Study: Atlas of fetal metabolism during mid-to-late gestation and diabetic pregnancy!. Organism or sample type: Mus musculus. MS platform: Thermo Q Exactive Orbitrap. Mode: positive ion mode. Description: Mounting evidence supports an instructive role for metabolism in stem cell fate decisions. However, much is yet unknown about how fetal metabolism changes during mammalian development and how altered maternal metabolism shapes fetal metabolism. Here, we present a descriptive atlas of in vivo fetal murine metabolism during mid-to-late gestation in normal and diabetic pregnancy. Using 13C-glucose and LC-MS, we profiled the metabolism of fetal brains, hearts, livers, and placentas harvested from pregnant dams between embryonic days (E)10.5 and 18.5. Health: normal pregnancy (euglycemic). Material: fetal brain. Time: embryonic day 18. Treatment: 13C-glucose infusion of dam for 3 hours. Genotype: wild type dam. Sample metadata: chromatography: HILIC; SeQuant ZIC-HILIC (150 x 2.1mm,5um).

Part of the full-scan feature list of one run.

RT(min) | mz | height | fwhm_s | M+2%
6.41 | 145.0966 | 5.6e4 | 22 | -
6.41 | 334.1377 | 3.8e4 | 10 | -
6.41 | 212.1075 | 3.8e4 | 86 | -
6.41 | 256.2621 | 2.7e4 | 50 | -
6.41 | 104.0424 | 2.2e4 | 16 | -
6.47 | 169.0345 | 4.2e4 | 13 | -
6.47 | 166.1067 | 2.6e4 | 38 | -
6.47 | 166.0967 | 2.4e4 | 31 | -
6.47 | 234.1070 | 2.2e4 | 16 | -
6.47 | 213.1585 | 1.9e4 | 28 | -
6.52 | 180.0858 | 1.4e5 | 22 | -
6.52 | 198.0963 | 8.2e4 | 19 | -
6.52 | 252.1427 | 6.7e4 | 66 | -
6.52 | 344.0875 | 6.2e4 | 22 | -
6.52 | 342.2001 | 6.1e4 | 19 | -
6.52 | 240.1410 | 5.3e4 | 50 | -
6.52 | 168.0757 | 5.3e4 | 22 | -
6.52 | 330.1279 | 5.2e4 | 19 | -
6.52 | 254.0679 | 5.1e4 | 25 | -
6.52 | 206.0617 | 4.4e4 | 13 | -
6.52 | 202.0702 | 4.0e4 | 19 | -
6.52 | 158.0805 | 3.6e4 | 38 | -
6.52 | 156.1014 | 3.3e4 | 16 | -
6.52 | 106.0861 | 3.1e4 | 41 | -
6.52 | 209.0718 | 2.9e4 | 13 | -
6.52 | 292.0336 | 2.8e4 | 13 | -
6.52 | 150.0753 | 2.6e4 | 22 | -
6.52 | 276.1539 | 2.5e4 | 19 | -
6.52 | 207.0649 | 2.4e4 | 13 | -
6.52 | 365.2047 | 2.3e4 | 31 | -
6.52 | 220.0805 | 2.3e4 | 13 | -
6.52 | 190.0336 | 2.2e4 | 13 | -
6.52 | 169.1326 | 1.7e4 | 28 | -
6.57 | 225.0705 | 1.6e5 | 25 | -
6.57 | 248.1114 | 9.9e4 | 22 | -
6.57 | 192.0645 | 7.4e4 | 16 | -
6.57 | 210.0599 | 6.8e4 | 16 | -
6.57 | 190.0812 | 4.6e4 | 19 | -
6.57 | 282.1167 | 4.3e4 | 28 | -
6.57 | 208.0442 | 4.0e4 | 29 | -
6.57 | 174.0388 | 3.8e4 | 19 | -
6.57 | 351.1560 | 3.6e4 | 19 | -
6.57 | 209.0759 | 2.9e4 | 31 | -
6.57 | 235.1164 | 2.9e4 | 41 | -
6.57 | 104.0819 | 2.8e4 | 38 | -
6.57 | 129.0654 | 2.5e4 | 35 | -
6.57 | 219.0255 | 2.5e4 | 22 | -
6.57 | 220.0626 | 2.4e4 | 22 | -
6.57 | 270.1104 | 2.3e4 | 13 | -
6.57 | 260.0726 | 2.2e4 | 13 | -
6.57 | 244.1166 | 2.2e4 | 38 | -
6.57 | 274.1744 | 2.1e4 | 31 | -
6.57 | 198.1114 | 1.7e4 | 25 | -
6.57 | 299.3039 | 1.7e4 | 28 | -
6.63 | 440.2032 | 1.2e5 | 66 | -
6.63 | 212.0125 | 4.5e4 | 31 | -
6.63 | 332.0731 | 3.9e4 | 22 | -
6.63 | 360.1379 | 2.7e4 | 22 | -
6.63 | 810.1276 | 2.5e4 | 13 | -
6.63 | 236.1115 | 2.4e4 | 34 | -
6.63 | 487.2104 | 2.4e4 | 19 | -
6.63 | 371.0977 | 2.2e4 | 13 | -
6.63 | 173.0801 | 2.0e4 | 28 | -
6.63 | 272.1323 | 1.7e4 | 13 | -
6.68 | 212.0629 | 1.7e5 | 19 | -
6.68 | 230.1203 | 1.7e5 | 47 | -
6.68 | 204.0969 | 1.5e5 | 28 | -
6.68 | 164.0285 | 1.4e5 | 19 | -
6.68 | 212.1038 | 1.3e5 | 31 | -
6.68 | 117.0656 | 1.0e5 | 28 | -
6.68 | 211.0873 | 9.8e4 | 19 | -
6.68 | 350.0997 | 7.3e4 | 19 | -
6.68 | 277.0878 | 6.3e4 | 25 | -
6.68 | 372.0817 | 4.7e4 | 22 | -
6.68 | 345.1667 | 4.1e4 | 16 | -
6.68 | 382.1981 | 3.8e4 | 34 | -
6.68 | 200.1120 | 3.6e4 | 22 | -
6.68 | 416.1537 | 3.5e4 | 12 | -
6.68 | 170.1163 | 3.1e4 | 28 | -
6.68 | 208.0773 | 3.0e4 | 19 | -
6.68 | 189.0294 | 2.8e4 | 22 | -
6.68 | 190.1177 | 2.7e4 | 19 | -
6.68 | 366.1137 | 2.6e4 | 13 | -
6.68 | 171.1369 | 2.2e4 | 19 | -
6.68 | 244.0473 | 2.1e4 | 13 | -
6.68 | 214.0311 | 1.6e4 | 22 | -
6.68 | 118.1001 | 1.5e4 | 19 | -
6.73 | 212.0833 | 2.0e5 | 25 | -
6.73 | 212.1272 | 1.9e5 | 34 | -
6.73 | 314.0828 | 1.5e5 | 15 | -
6.73 | 292.1010 | 1.4e5 | 22 | -
6.73 | 120.0480 | 1.1e5 | 15 | -
6.73 | 176.1272 | 1.0e5 | 25 | -
6.73 | 384.1476 | 9.8e4 | 28 | -
6.73 | 146.1645 | 5.4e4 | 34 | -
6.73 | 286.1050 | 5.3e4 | 15 | -
6.73 | 543.1803 | 4.8e4 | 15 | -
6.73 | 402.1880 | 4.3e4 | 12 | -
6.73 | 155.0419 | 4.2e4 | 16 | -
6.73 | 221.0411 | 4.0e4 | 19 | -
6.73 | 422.1035 | 3.9e4 | 22 | -
6.73 | 230.0259 | 3.2e4 | 28 | -
6.73 | 354.0748 | 3.0e4 | 12 | -
6.73 | 429.1565 | 2.8e4 | 16 | -
6.73 | 142.0856 | 2.6e4 | 38 | -
6.73 | 186.1227 | 2.6e4 | 34 | -
6.73 | 252.1064 | 2.5e4 | 22 | -
6.73 | 401.1743 | 2.4e4 | 28 | -
6.73 | 190.0489 | 2.4e4 | 31 | -
6.73 | 359.1820 | 2.2e4 | 12 | -
6.73 | 240.0888 | 2.2e4 | 12 | -
6.73 | 251.0529 | 2.2e4 | 22 | -
6.73 | 330.0566 | 2.0e4 | 15 | -
6.73 | 212.3413 | 1.9e4 | 25 | -
6.78 | 205.1173 | 1.7e5 | 21 | -
6.78 | 120.0592 | 1.7e5 | 15 | -
6.78 | 274.0905 | 1.7e5 | 22 | -
6.78 | 358.1951 | 1.6e5 | 21 | -
6.78 | 133.0602 | 1.2e5 | 22 | -
6.78 | 198.0420 | 1.1e5 | 18 | -
6.78 | 213.0838 | 1.1e5 | 15 | -
6.78 | 120.0838 | 1.0e5 | 9 | -
6.78 | 503.2056 | 9.9e4 | 18 | -
6.78 | 301.1411 | 9.6e4 | 21 | -
6.78 | 380.1492 | 8.2e4 | 12 | -
6.78 | 212.1144 | 8.0e4 | 22 | -
6.78 | 411.1586 | 7.9e4 | 18 | -
6.78 | 232.0417 | 7.3e4 | 28 | -
6.78 | 346.1224 | 6.2e4 | 15 | -
6.78 | 260.1703 | 5.7e4 | 22 | -
6.78 | 212.0767 | 5.4e4 | 19 | -
6.78 | 187.1068 | 4.9e4 | 18 | -
6.78 | 487.2771 | 4.1e4 | 15 | -
6.78 | 396.1267 | 4.0e4 | 12 | -
6.78 | 219.0965 | 3.9e4 | 28 | -
6.78 | 189.1054 | 3.5e4 | 25 | -
6.78 | 313.1216 | 3.5e4 | 22 | -
6.78 | 327.1014 | 3.0e4 | 18 | -
6.78 | 249.0358 | 2.8e4 | 19 | -
6.78 | 265.1015 | 2.8e4 | 15 | -
6.78 | 102.0659 | 2.7e4 | 18 | -
6.78 | 432.2346 | 2.6e4 | 41 | -
6.78 | 200.1021 | 2.1e4 | 15 | -
6.78 | 192.0985 | 2.0e4 | 12 | -
6.78 | 226.1067 | 1.4e4 | 22 | -
6.83 | 219.0463 | 2.0e5 | 12 | -
6.83 | 189.0860 | 2.0e5 | 21 | 14
6.83 | 302.1329 | 1.7e5 | 18 | -
6.83 | 181.0323 | 1.5e5 | 15 | -
6.83 | 279.0460 | 1.3e5 | 12 | -
6.83 | 174.0753 | 1.3e5 | 21 | -
6.83 | 290.1330 | 1.0e5 | 18 | -
6.83 | 84.0446 | 7.3e4 | 18 | -
6.83 | 173.0913 | 6.5e4 | 25 | -
6.83 | 236.0718 | 6.2e4 | 28 | -
6.83 | 228.1066 | 5.4e4 | 44 | -
6.83 | 302.1428 | 5.3e4 | 15 | -
6.83 | 176.0908 | 4.9e4 | 44 | -
6.83 | 250.0840 | 4.8e4 | 12 | -
6.83 | 239.1222 | 4.6e4 | 15 | -
6.83 | 441.1525 | 4.3e4 | 25 | -
6.83 | 311.1066 | 4.1e4 | 28 | -
6.83 | 245.1118 | 4.0e4 | 34 | -
6.83 | 231.0963 | 3.8e4 | 18 | -
6.83 | 268.0832 | 3.4e4 | 18 | -
6.83 | 310.1290 | 2.9e4 | 12 | -
6.83 | 439.2080 | 2.9e4 | 15 | -
6.83 | 210.0961 | 2.6e4 | 31 | -
6.83 | 128.0701 | 2.5e4 | 31 | -
6.83 | 208.0628 | 2.5e4 | 15 | -
6.83 | 193.1325 | 2.4e4 | 31 | -
6.83 | 237.0754 | 2.0e4 | 12 | -
6.83 | 211.8482 | 1.7e4 | 25 | -
6.83 | 138.0543 | 1.4e4 | 31 | -
6.83 | 332.1832 | 1.3e4 | 19 | -
6.88 | 120.0301 | 2.0e5 | 18 | -
6.88 | 212.0592 | 1.9e5 | 21 | -
6.88 | 120.0712 | 1.2e5 | 18 | -
6.88 | 401.2120 | 8.0e4 | 18 | -
6.88 | 120.0724 | 7.5e4 | 18 | -
6.88 | 148.0597 | 7.0e4 | 18 | -
6.88 | 474.1588 | 6.9e4 | 12 | -
6.88 | 308.0891 | 6.7e4 | 38 | -
6.88 | 266.1217 | 5.3e4 | 18 | -
6.88 | 212.1106 | 4.6e4 | 31 | -
6.88 | 168.0680 | 3.5e4 | 34 | -
6.88 | 218.1490 | 3.4e4 | 15 | -
6.88 | 330.1371 | 3.4e4 | 12 | -
6.88 | 502.2729 | 3.1e4 | 18 | -
6.88 | 102.0435 | 2.8e4 | 18 | -
6.88 | 468.2408 | 1.8e4 | 28 | -
6.93 | 773.0723 | 1.9e5 | 12 | -
6.93 | 188.1020 | 1.8e5 | 28 | -
6.93 | 523.0451 | 1.8e5 | 9 | -
6.93 | 138.5989 | 9.4e4 | 9 | -
6.93 | 309.1272 | 6.4e4 | 15 | -
6.93 | 203.1015 | 5.2e4 | 15 | -
6.93 | 172.1516 | 3.6e4 | 34 | -
6.93 | 171.0984 | 1.9e4 | 12 | -
6.98 | 620.1202 | 1.9e5 | 15 | -
6.98 | 223.0800 | 1.8e5 | 18 | -
6.98 | 745.1337 | 1.7e5 | 12 | -
6.98 | 219.1328 | 1.7e5 | 18 | -
6.98 | 233.1120 | 1.0e5 | 15 | -
6.98 | 328.1122 | 9.6e4 | 15 | -
6.98 | 240.1063 | 4.5e4 | 15 | -
6.98 | 205.0849 | 3.8e4 | 53 | -
7.04 | 280.0903 | 1.7e5 | 15 | -
7.04 | 469.1953 | 1.4e5 | 12 | -
7.04 | 144.9814 | 8.2e4 | 24 | -
7.09 | 257.7778 | 1.5e5 | 12 | -
7.09 | 110.0070 | 1.4e5 | 24 | -
7.09 | 98.9832 | 1.2e5 | 15 | -
7.09 | 71.0726 | 9.3e4 | 12 | -
7.09 | 126.0298 | 8.8e4 | 15 | -
7.09 | 230.0427 | 4.9e4 | 9 | -
7.14 | 515.2100 | 1.7e5 | 9 | -
7.14 | 261.6038 | 1.5e5 | 12 | -
7.14 | 86.0957 | 1.3e5 | 12 | -
7.14 | 395.0711 | 1.2e5 | 15 | -
7.14 | 273.0166 | 7.6e4 | 18 | -
7.19 | 252.0334 | 1.9e5 | 21 | -
7.19 | 250.9937 | 1.8e5 | 24 | -
7.19 | 508.1366 | 1.7e5 | 15 | -
7.19 | 301.1257 | 1.6e5 | 15 | -
7.19 | 398.0311 | 1.6e5 | 24 | -
7.23 | 90.0645 | 1.0e5 | 21 | -
7.28 | 91.2857 | 1.8e5 | 21 | -
7.28 | 325.1521 | 1.3e5 | 30 | -
7.38 | 249.1545 | 1.6e5 | 27 | -
7.38 | 914.1404 | 1.2e5 | 21 | -
7.43 | 263.1926 | 1.7e5 | 18 | -
7.43 | 647.1318 | 1.3e5 | 24 | -
7.43 | 280.1508 | 1.2e5 | 18 | -
7.53 | 73.7898 | 1.1e5 | 15 | -
7.53 | 177.0382 | 1.1e5 | 15 | -
7.53 | 87.0548 | 9.6e4 | 18 | -
7.58 | 152.0923 | 1.8e5 | 15 | -
7.58 | 189.1222 | 1.4e5 | 12 | -
7.64 | 358.1620 | 2.0e5 | 18 | -
7.68 | 615.1709 | 2.0e5 | 15 | -
7.68 | 179.0475 | 8.2e4 | 17 | -
7.73 | 616.1699 | 1.6e5 | 12 | -
7.73 | 227.1125 | 1.5e5 | 14 | -
7.73 | 349.1157 | 1.2e5 | 92 | -
7.78 | 104.0984 | 1.9e5 | 27 | -
7.78 | 288.0731 | 1.3e5 | 23 | -
7.78 | 207.1332 | 1.0e5 | 17 | -
7.78 | 105.0855 | 9.6e4 | 21 | -
7.78 | 361.1807 | 8.8e4 | 14 | -
7.78 | 104.0774 | 8.0e4 | 30 | -
7.78 | 330.1405 | 6.8e4 | 11 | -
7.78 | 104.1550 | 5.9e4 | 24 | -
7.78 | 192.0765 | 5.8e4 | 12 | -
7.83 | 105.0676 | 2.0e5 | 23 | -
7.83 | 148.0393 | 1.5e5 | 30 | -
7.83 | 513.1366 | 1.5e5 | 30 | -
7.83 | 185.1019 | 1.1e5 | 33 | -
7.83 | 238.0437 | 1.1e5 | 27 | -
7.83 | 431.1165 | 9.9e4 | 14 | -
7.83 | 319.1249 | 9.8e4 | 14 | -
7.83 | 105.0620 | 9.7e4 | 17 | -
7.83 | 297.1459 | 7.0e4 | 20 | -
7.83 | 128.0700 | 6.7e4 | 27 | -
7.83 | 148.1079 | 5.4e4 | 17 | -
7.83 | 146.1645 | 5.4e4 | 30 | -
7.83 | 97.9913 | 3.7e4 | 55 | -
7.88 | 198.0517 | 2.0e5 | 20 | -
7.88 | 339.1407 | 2.0e5 | 27 | -
7.88 | 104.0804 | 1.9e5 | 36 | -
7.88 | 152.0465 | 1.3e5 | 890 | -
7.88 | 130.0466 | 7.2e4 | 17 | -
7.88 | 148.0121 | 6.5e4 | 27 | -
7.92 | 156.0411 | 1.7e5 | 27 | -
7.92 | 287.1351 | 1.5e5 | 21 | -
7.92 | 104.0846 | 1.0e5 | 15 | -
7.92 | 353.1063 | 9.3e4 | 21 | -
7.92 | 89.0702 | 8.6e4 | 27 | -
7.92 | 106.0892 | 8.3e4 | 14 | -
7.92 | 103.0582 | 7.8e4 | 27 | -
7.92 | 80.9731 | 7.5e4 | 27 | -
7.92 | 425.0413 | 7.2e4 | 27 | -
7.92 | 91.7835 | 6.8e4 | 18 | -
7.92 | 98.9816 | 5.9e4 | 18 | -
7.92 | 104.1061 | 5.0e4 | 18 | -
7.92 | 83.0605 | 3.1e4 | 33 | -
7.97 | 136.0503 | 1.9e5 | 12 | -
7.97 | 421.1088 | 1.7e5 | 27 | -
7.97 | 119.0892 | 9.0e4 | 64 | -
7.97 | 345.1040 | 8.2e4 | 15 | -
7.97 | 378.1211 | 6.7e4 | 15 | -
7.97 | 98.9804 | 6.1e4 | 27 | -
8.02 | 263.0530 | 9.1e4 | 46 | -
8.08 | 336.1383 | 1.8e5 | 21 | -
8.08 | 582.2080 | 1.7e5 | 15 | -
8.08 | 222.0279 | 1.3e5 | 30 | -
8.08 | 176.0765 | 9.4e4 | 18 | -
8.08 | 274.0669 | 8.7e4 | 15 | -
8.08 | 342.2005 | 6.6e4 | 12 | -
8.08 | 134.0270 | 4.3e4 | 22 | -
8.13 | 301.1254 | 1.8e5 | 15 | -
8.13 | 428.1765 | 9.9e4 | 21 | -
8.13 | 144.0648 | 9.6e4 | 21 | -
8.13 | 384.1126 | 9.2e4 | 21 | -
8.13 | 381.1486 | 8.5e4 | 12 | -
8.13 | 175.9930 | 8.0e4 | 15 | -
8.13 | 351.1968 | 7.4e4 | 12 | -
8.13 | 298.0949 | 7.2e4 | 25 | -
8.13 | 359.1192 | 7.1e4 | 18 | -
8.13 | 164.0910 | 6.4e4 | 19 | -
8.13 | 177.0516 | 5.4e4 | 15 | -
8.13 | 176.0699 | 5.1e4 | 15 | -
8.18 | 246.0781 | 1.8e5 | 37 | -
8.18 | 279.1171 | 1.8e5 | 18 | -
8.18 | 88.0395 | 1.8e5 | 21 | -
8.18 | 198.0837 | 1.7e5 | 15 | -
8.18 | 177.0995 | 9.7e4 | 22 | -
8.18 | 113.0707 | 8.4e4 | 22 | -
8.18 | 102.1277 | 7.8e4 | 19 | -
8.18 | 214.0100 | 6.4e4 | 19 | -
8.18 | 328.1233 | 4.0e4 | 12 | -
8.18 | 672.1767 | 3.9e4 | 12 | -
8.18 | 331.1707 | 3.2e4 | 12 | -
8.18 | 119.0579 | 2.8e4 | 16 | -
8.18 | 115.0693 | 2.6e4 | 47 | -
8.18 | 70.0649 | 2.4e4 | 22 | -
8.23 | 329.1472 | 9.4e4 | 19 | -
8.23 | 387.1886 | 7.5e4 | 16 | -
8.23 | 263.0482 | 6.0e4 | 37 | -
8.23 | 134.0625 | 4.8e4 | 16 | -
8.23 | 284.0513 | 4.4e4 | 15 | -
8.28 | 302.0619 | 1.6e5 | 19 | -
8.28 | 378.0681 | 1.6e5 | 19 | -
8.28 | 195.0021 | 1.4e5 | 15 | -
8.28 | 190.0462 | 1.1e5 | 15 | -
8.28 | 275.0510 | 9.7e4 | 16 | -
8.28 | 245.5616 | 7.6e4 | 15 | -
8.28 | 250.0917 | 6.5e4 | 19 | -
8.28 | 156.0691 | 4.1e4 | 35 | -
8.28 | 409.1224 | 3.8e4 | 12 | -
8.28 | 187.0180 | 3.8e4 | 22 | -
8.28 | 156.0817 | 3.5e4 | 41 | -
8.33 | 282.1169 | 1.9e5 | 18 | -
8.33 | 431.0703 | 1.2e5 | 18 | -
8.33 | 356.0850 | 1.1e5 | 25 | -
8.33 | 184.0080 | 9.8e4 | 44 | -
8.33 | 112.0504 | 9.3e4 | 18 | -
8.33 | 360.1481 | 9.2e4 | 28 | -
8.33 | 134.0806 | 8.6e4 | 25 | -
8.33 | 306.0568 | 7.0e4 | 15 | -
8.33 | 270.0990 | 5.1e4 | 22 | -
8.33 | 560.0753 | 4.2e4 | 15 | -
8.33 | 164.0547 | 3.8e4 | 22 | -
8.33 | 308.0637 | 3.5e4 | 13 | -
8.33 | 345.1388 | 3.4e4 | 16 | -
8.33 | 193.0569 | 3.4e4 | 16 | -
8.33 | 248.0517 | 2.8e4 | 13 | -
8.33 | 249.0623 | 2.3e4 | 19 | -
8.33 | 148.0962 | 1.8e4 | 19 | -
8.39 | 149.0825 | 1.6e5 | 22 | -
8.39 | 205.0810 | 1.0e5 | 22 | -
8.39 | 212.1241 | 9.5e4 | 16 | -
8.39 | 310.1113 | 7.2e4 | 25 | -
8.39 | 700.1466 | 4.4e4 | 13 | -
8.39 | 359.0949 | 3.4e4 | 16 | -
8.39 | 288.1174 | 2.7e4 | 29 | -
8.39 | 280.1012 | 2.2e4 | 12 | -
8.39 | 322.0354 | 1.7e4 | 13 | -
8.44 | 234.0237 | 1.4e5 | 16 | -
8.44 | 630.0679 | 1.1e5 | 16 | -
8.44 | 519.1762 | 8.3e4 | 53 | -
8.44 | 264.0461 | 6.8e4 | 43 | -
8.44 | 342.0678 | 6.7e4 | 22 | -
8.44 | 442.1828 | 6.5e4 | 16 | -
8.44 | 212.0528 | 5.8e4 | 32 | -
8.44 | 290.0187 | 5.8e4 | 16 | -
8.44 | 519.1243 | 5.6e4 | 16 | -
8.44 | 216.0131 | 5.3e4 | 12 | -
8.44 | 384.0545 | 4.2e4 | 12 | -
8.44 | 340.0259 | 4.1e4 | 25 | -
8.44 | 146.9796 | 3.8e4 | 221 | -
8.44 | 332.1547 | 3.8e4 | 12 | -
8.44 | 365.1035 | 3.4e4 | 22 | -
8.44 | 264.0532 | 3.3e4 | 25 | -
8.44 | 445.0580 | 3.2e4 | 12 | -
8.44 | 237.1948 | 3.1e4 | 624 | -
8.44 | 319.1231 | 2.2e4 | 16 | -
8.44 | 210.0599 | 2.1e4 | 16 | -
8.44 | 141.0502 | 2.0e4 | 47 | -
8.44 | 185.1165 | 1.3e4 | 22 | -
8.49 | 819.1205 | 1.2e5 | 12 | -
8.49 | 639.0689 | 1.2e5 | 12 | -
8.49 | 172.0710 | 9.2e4 | 25 | -
8.49 | 450.0163 | 8.9e4 | 16 | -
8.49 | 260.0518 | 8.1e4 | 16 | -
8.49 | 255.0631 | 7.8e4 | 19 | -
8.49 | 213.0391 | 6.0e4 | 19 | -
8.49 | 138.0543 | 3.9e4 | 25 | -
8.49 | 168.0648 | 1.9e4 | 16 | -
8.49 | 311.0882 | 1.9e4 | 22 | -
